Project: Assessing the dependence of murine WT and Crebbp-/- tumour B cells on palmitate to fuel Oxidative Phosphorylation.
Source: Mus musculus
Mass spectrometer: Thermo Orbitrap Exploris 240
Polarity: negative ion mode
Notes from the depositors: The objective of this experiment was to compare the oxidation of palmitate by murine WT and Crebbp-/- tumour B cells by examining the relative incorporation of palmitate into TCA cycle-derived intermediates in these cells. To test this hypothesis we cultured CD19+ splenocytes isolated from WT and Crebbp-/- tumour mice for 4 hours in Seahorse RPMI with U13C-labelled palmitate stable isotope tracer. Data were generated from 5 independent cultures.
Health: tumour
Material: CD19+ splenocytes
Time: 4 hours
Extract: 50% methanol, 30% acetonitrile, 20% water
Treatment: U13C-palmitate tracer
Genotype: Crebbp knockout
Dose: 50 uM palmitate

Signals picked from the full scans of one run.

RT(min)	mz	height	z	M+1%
8.19	298.116	4.2e4	-	-
8.19	495.115	4.1e4	-	-
8.19	487.126	4.0e4	-	-
8.19	194.119	3.9e4	-	-
8.19	480.105	3.9e4	-	-
8.21	359.140	5.7e5	-	-
8.21	319.094	5.1e5	-	-
8.21	130.042	2.8e5	-	-
8.21	322.073	2.1e5	-	-
8.21	170.035	1.8e5	-	-
8.21	526.169	1.8e5	1	48
8.21	321.101	1.7e5	-	-
8.21	188.963	1.2e5	-	-
8.21	340.073	1.1e5	-	-
8.21	322.104	1.1e5	-	-
8.21	295.106	1.0e5	-	-
8.21	145.014	7.2e4	-	-
8.21	297.113	6.0e4	-	-
8.21	265.148	5.9e4	-	-
8.21	333.062	5.8e4	-	-
8.21	177.032	5.4e4	-	-
8.21	491.108	5.2e4	-	-
8.21	166.066	4.3e4	-	-
8.21	488.129	4.1e4	-	-
8.21	552.164	3.8e4	-	-
8.22	318.091	6.2e5	-	-
8.22	102.056	6.1e5	-	-
8.22	261.073	6.0e5	1	11
8.22	316.084	4.4e5	-	-
8.22	110.985	4.3e5	-	-
8.22	320.098	3.2e5	-	-
8.22	360.144	2.7e5	-	-
8.22	103.059	2.3e5	-	-
8.22	528.175	2.0e5	-	-
8.22	339.069	2.0e5	-	-
8.22	214.049	2.0e5	-	-
8.22	361.147	1.6e5	-	-
8.22	280.020	1.4e5	-	-
8.22	343.995	1.4e5	-	-
8.22	175.025	1.4e5	-	-
8.22	104.063	1.3e5	-	-
8.22	529.179	1.2e5	-	-
8.22	333.053	1.1e5	-	-
8.22	331.046	1.1e5	-	-
8.22	530.182	9.5e4	-	-
8.22	258.038	8.0e4	-	-
8.22	189.040	7.4e4	-	-
8.22	342.079	6.6e4	-	-
8.22	121.041	6.5e4	-	-
8.22	243.062	6.0e4	-	-
8.22	334.056	5.5e4	-	-
8.22	133.052	5.3e4	-	-
8.22	397.988	4.9e4	-	-
8.22	326.125	4.7e4	-	-
8.22	323.108	4.6e4	-	-
8.22	332.049	4.6e4	-	-
8.22	296.109	4.4e4	-	-
8.22	201.040	4.4e4	-	-
8.22	334.065	4.3e4	-	-
8.22	532.189	4.1e4	-	-
8.22	86.043	4.1e4	-	-
8.22	313.004	4.0e4	-	-
8.22	186.041	4.0e4	-	-
8.22	337.051	3.8e4	-	-
8.22	336.063	3.8e4	-	-
8.22	440.051	3.7e4	-	-
8.22	110.072	3.6e4	-	-
8.24	337.063	1.9e5	-	-
8.24	146.042	1.5e5	-	-
8.24	146.043	1.5e5	-	-
8.24	293.099	9.7e4	-	-
8.24	307.115	8.8e4	-	-
8.24	570.229	8.7e4	-	-
8.24	317.075	8.6e4	-	-
8.24	331.055	8.4e4	-	-
8.24	147.043	8.3e4	-	-
8.24	335.060	7.6e4	-	-
8.24	204.051	6.0e4	-	-
8.24	282.027	5.4e4	-	-
8.24	327.997	5.3e4	-	-
8.25	136.991	1.1e5	-	-
8.25	341.076	9.7e4	-	-
8.25	531.185	7.2e4	-	-
8.25	486.123	4.6e4	-	-
8.25	551.161	4.0e4	-	-
8.25	146.052	3.7e4	-	-
8.27	168.028	4.0e5	-	-
8.27	172.041	6.3e4	-	-
8.27	172.993	5.6e4	-	-
8.27	247.094	3.8e4	-	-
8.27	172.000	3.7e4	-	-
8.28	267.072	1.9e5	-	-
8.28	202.003	6.8e4	-	-
8.28	500.154	6.4e4	-	-
8.28	476.165	5.3e4	-	-
8.28	381.122	4.3e4	-	-
8.28	478.172	4.3e4	-	-
8.28	186.026	3.7e4	-	-
8.30	329.112	2.8e5	1	30
8.30	331.119	1.4e5	-	-
8.30	191.056	1.4e5	-	-
8.30	540.200	9.9e4	1	37
8.30	332.122	6.9e4	-	-
8.30	542.206	5.2e4	-	-
8.30	304.115	5.0e4	-	-
8.30	333.125	4.1e4	-	-
8.30	661.238	4.0e4	-	-
8.31	78.959	7.0e5	-	-
8.31	351.094	1.9e5	1	28
8.31	489.143	1.0e5	-	-
8.31	353.100	8.9e4	-	-
8.31	562.182	6.1e4	-	-
8.31	529.122	5.5e4	-	-
8.31	659.231	5.2e4	-	-
8.31	377.142	4.9e4	-	-
8.33	134.037	6.4e5	-	-
8.33	534.160	1.2e5	-	-
8.33	723.266	7.6e4	-	-
8.33	536.166	4.3e4	-	-
8.33	415.128	3.8e4	-	-
8.34	152.012	1.4e5	-	-
8.34	695.244	1.2e5	1	25
8.34	461.113	1.1e5	-	-
8.34	644.179	9.1e4	-	-
8.34	228.064	4.6e4	-	-
8.34	167.035	4.6e4	-	-
8.34	322.036	4.1e4	-	-
8.34	136.962	3.8e4	-	-
8.34	604.234	3.8e4	-	-
8.36	548.191	5.7e5	1	16
8.36	349.120	4.3e5	1	10
8.36	449.107	2.7e5	1	12
8.36	122.985	2.4e5	-	-
8.36	576.213	2.1e5	1	22
8.36	365.125	1.8e5	-	-
8.36	759.279	7.3e4	-	-
8.36	570.173	6.7e4	-	-
8.36	242.944	5.8e4	-	-
8.36	471.089	5.2e4	-	-
8.36	118.952	4.6e4	-	-
8.36	218.035	4.5e4	-	-
8.36	827.245	4.3e4	-	-
8.36	598.195	4.2e4	-	-
8.36	238.016	3.7e4	-	-
8.37	280.036	6.6e5	-	-
8.37	427.125	5.3e5	1	10
8.37	168.043	1.7e5	-	-
8.37	731.257	1.6e5	-	-
8.37	95.962	1.5e5	-	-
8.37	180.952	9.5e4	-	-
8.37	632.173	8.0e4	-	-
8.37	132.026	6.7e4	-	-
8.37	610.192	5.2e4	-	-
8.37	242.080	4.6e4	-	-
8.37	98.974	3.9e4	-	-
8.37	226.049	3.9e4	-	-
8.37	303.072	3.8e4	-	-
8.39	681.228	1.4e5	1	39
8.39	520.144	1.2e5	-	-
8.39	522.151	4.8e4	-	-
8.39	864.295	4.8e4	-	-
8.39	160.062	4.2e4	-	-
8.40	337.078	2.3e5	1	23
8.40	709.250	9.1e4	1	43
8.40	814.266	5.4e4	-	-
8.40	340.088	5.0e4	-	-
8.40	703.212	4.0e4	-	-
8.40	166.041	3.6e4	-	-
8.42	653.182	7.7e4	1	47
8.42	816.273	5.4e4	1	76
8.42	301.065	4.2e4	-	-
8.44	631.200	1.8e5	1	63
8.44	633.207	1.7e5	-	-
8.44	634.210	1.2e5	-	-
8.44	635.213	8.2e4	1	54
8.44	393.074	7.0e4	-	-
8.44	656.192	4.5e4	-	-
8.44	842.288	3.9e4	-	-
8.44	844.294	3.8e4	-	-
8.45	88.040	7.4e5	-	-
8.45	315.096	6.3e5	1	29
8.45	317.103	2.2e5	-	-
8.45	89.044	2.0e5	-	-
8.45	90.047	1.9e5	-	-
8.45	448.134	1.7e5	1	44
8.45	292.067	1.5e5	-	-
8.45	318.106	1.4e5	-	-
8.45	450.141	1.3e5	-	-
8.45	526.184	1.1e5	1	51
8.45	451.144	1.0e5	-	-
8.45	470.116	8.8e4	-	-
8.45	452.147	6.6e4	-	-
8.45	471.119	6.4e4	-	-
8.45	681.204	5.8e4	-	-
8.45	528.191	5.7e4	-	-
8.45	659.222	5.7e4	1	51
8.45	661.229	5.6e4	1	66
8.45	265.068	5.3e4	-	-
8.45	213.017	5.1e4	-	-
8.45	159.030	4.9e4	-	-
8.45	684.214	4.8e4	-	-
8.45	423.030	4.8e4	-	-
8.45	473.126	4.5e4	-	-
8.45	453.151	4.0e4	-	-
8.45	413.073	3.8e4	-	-
8.45	344.978	3.6e4	-	-
8.47	289.056	7.9e5	-	-
8.47	343.118	6.7e5	-	-
8.47	288.053	4.8e5	-	-
8.47	291.063	3.4e5	-	-
8.47	346.128	1.3e5	1	35
8.47	472.122	8.1e4	-	-
8.47	116.007	7.1e4	-	-
8.47	133.027	6.7e4	-	-
8.47	293.070	6.5e4	-	-
8.47	117.010	6.3e4	-	-
8.47	438.059	5.0e4	-	-
8.47	682.207	4.4e4	-	-
8.47	529.194	4.2e4	-	-
8.47	627.142	3.7e4	-	-
8.48	172.958	4.2e5	-	-
8.48	205.960	6.8e4	-	-
8.48	166.050	4.0e4	-	-
8.50	290.060	4.9e5	-	-
8.50	345.125	2.5e5	-	-
8.50	91.050	7.2e4	-	-
8.50	683.211	5.1e4	-	-
8.50	445.079	4.3e4	-	-
8.50	305.030	3.8e4	-	-
8.50	313.004	3.7e4	-	-
8.51	344.121	2.0e5	-	-
8.51	498.137	8.0e4	1	52
8.51	186.041	6.5e4	-	-
8.51	554.206	6.1e4	1	53
8.51	500.144	6.0e4	-	-
8.51	444.076	5.5e4	-	-
8.51	442.069	4.3e4	-	-
8.51	501.147	4.2e4	-	-
8.51	157.022	4.2e4	-	-
8.51	303.024	4.1e4	-	-
8.51	312.042	3.6e4	-	-
8.53	154.012	1.7e5	-	-
8.53	132.034	9.5e4	-	-
8.53	156.019	8.4e4	-	-
8.53	311.038	5.1e4	-	-
8.53	309.032	5.0e4	-	-
8.54	187.988	7.6e4	-	-
8.54	339.085	6.5e4	-	-
8.54	155.016	5.6e4	-	-
8.54	548.166	4.4e4	-	-
8.54	172.010	3.7e4	-	-
8.54	302.056	3.7e4	-	-
8.54	118.993	3.6e4	-	-
8.56	334.126	3.9e5	1	14
8.56	365.100	1.3e5	-	-
8.56	165.058	9.7e4	-	-
8.57	300.049	6.1e4	-	-
8.59	305.995	1.2e5	1	22
8.59	194.005	8.4e4	-	-
8.59	367.107	5.1e4	-	-
8.59	94.993	3.6e4	-	-
8.61	177.040	9.3e4	-	-
8.61	180.952	4.5e4	-	-
8.61	343.056	4.0e4	-	-
8.61	576.188	3.8e4	-	-
8.61	227.980	3.7e4	-	-
8.62	261.029	6.7e4	-	-
8.64	461.160	4.2e4	-	-
8.64	308.002	4.1e4	-	-
8.65	170.997	7.3e5	-	-
8.65	258.921	5.7e4	-	-
8.67	165.058	9.9e4	-	-
8.67	118.051	5.7e4	-	-
8.68	171.006	1.1e5	-	-
8.68	192.911	9.1e4	-	-
8.70	76.970	3.7e5	-	-
8.70	195.906	2.9e5	-	-
8.70	272.883	2.6e5	-	-
8.70	487.100	1.0e5	-	-
8.70	181.014	5.7e4	-	-
8.70	286.014	5.0e4	-	-
8.70	181.072	4.3e4	-	-
8.72	164.035	4.6e4	-	-
8.72	288.058	3.7e4	-	-
8.73	154.947	3.8e5	-	-
8.73	232.925	2.8e5	-	-
8.73	355.098	9.1e4	-	-
8.73	298.914	4.9e4	-	-
8.75	122.025	1.9e5	-	-
8.75	174.955	1.4e5	-	-
8.75	558.064	1.2e5	-	-
8.75	229.083	1.0e5	-	-
8.75	343.063	1.0e5	-	-
8.75	276.932	7.6e4	-	-
8.75	336.898	6.5e4	-	-
8.75	154.062	5.3e4	-	-
8.76	206.047	3.3e5	-	-
8.76	429.058	2.4e5	1	15
8.76	173.958	2.2e5	1	16
8.76	95.980	2.0e5	-	-
8.76	100.986	1.4e5	-	-
8.76	250.037	1.2e5	-	-
8.76	235.954	1.1e5	-	-
8.76	290.029	6.7e4	-	-
8.76	208.935	6.5e4	-	-
8.76	155.947	4.6e4	-	-
8.76	194.940	4.6e4	-	-
8.78	96.977	1.4e5	-	-
8.78	198.954	8.4e4	-	-
8.78	122.968	7.4e4	-	-
8.78	268.071	6.9e4	-	-
8.78	421.168	4.9e4	-	-
8.78	326.039	3.9e4	-	-
8.78	307.166	3.7e4	-	-
8.79	323.029	5.7e5	1	24
8.79	377.142	1.9e5	1	15
8.79	253.050	8.5e4	-	-
8.79	156.943	8.4e4	-	-
8.79	345.010	6.3e4	-	-
8.79	312.972	4.7e4	-	-
8.79	193.014	3.9e4	-	-
8.81	203.067	9.1e4	-	-
8.81	444.199	4.7e4	-	-
8.81	328.925	3.8e4	-	-
8.82	258.038	7.2e4	-	-
8.82	411.089	5.5e4	-	-
8.82	171.041	4.3e4	-	-
8.84	313.044	2.6e5	1	11
8.84	294.050	1.5e5	-	-
8.84	126.905	7.6e4	-	-
8.84	817.162	4.8e4	-	-
8.86	272.883	7.3e5	-	-
8.86	195.906	6.8e5	-	-
8.86	117.929	3.2e5	-	-
8.86	192.911	2.4e5	-	-
8.86	302.533	1.1e5	2	56
8.86	310.902	5.4e4	-	-
8.86	80.012	4.4e4	-	-
8.87	149.037	2.5e5	-	-
8.87	628.057	2.2e5	1	37
8.87	630.063	1.7e5	1	27
8.87	303.537	8.5e4	-	-
8.87	210.029	7.8e4	-	-
8.87	251.004	5.8e4	-	-
8.87	839.145	4.7e4	1	43
8.87	652.045	4.2e4	-	-
8.87	819.169	3.6e4	-	-
8.89	239.017	3.3e5	1	18
8.89	151.043	1.6e5	-	-
8.89	148.033	1.3e5	-	-
8.89	150.040	1.0e5	-	-
8.89	74.994	6.7e4	-	-
8.89	313.931	5.6e4	-	-
8.89	406.902	5.6e4	-	-
8.89	168.991	5.0e4	-	-
8.89	232.010	4.7e4	-	-
8.89	233.924	4.5e4	-	-
8.89	188.939	4.3e4	-	-
8.90	165.058	1.0e5	-	-
8.90	312.011	9.1e4	-	-
8.90	272.019	8.5e4	-	-
8.90	650.039	4.8e4	-	-
8.90	228.932	4.5e4	-	-
8.90	260.999	4.0e4	-	-
8.92	222.915	6.7e4	-	-
8.92	162.960	5.7e4	-	-
8.92	266.038	4.7e4	-	-
8.92	580.258	3.9e4	-	-
8.93	239.034	2.3e5	-	-
8.93	243.028	1.1e5	-	-
8.93	134.047	8.3e4	-	-
8.93	308.057	7.8e4	-	-
8.93	193.035	6.4e4	-	-
8.93	180.958	4.7e4	-	-
8.93	261.016	3.8e4	-	-
8.95	101.024	7.5e5	-	-
8.97	147.021	7.7e5	-	-
8.97	90.971	2.3e5	-	-
8.97	149.028	2.2e5	-	-
8.97	448.004	1.9e5	1	12
8.97	469.986	5.9e4	-	-
8.98	637.110	7.9e4	-	-
8.98	659.093	5.4e4	-	-
9.00	179.056	4.2e5	1	8
9.00	201.986	1.4e5	-	-
9.00	373.081	6.8e4	-	-
9.00	351.037	6.4e4	-	-
9.00	562.188	5.7e4	-	-
9.00	235.962	5.4e4	-	-
9.00	536.083	5.2e4	-	-
9.00	267.958	4.4e4	-	-
9.00	217.072	4.2e4	-	-
9.00	346.977	3.8e4	-	-
9.01	78.959	6.7e5	-	-
9.01	146.018	6.1e5	-	-
9.01	148.024	5.8e5	-	-
9.01	102.028	4.3e5	-	-
9.01	149.028	3.8e5	-	-
9.01	103.031	2.8e5	-	-
9.01	329.055	1.6e5	-	-
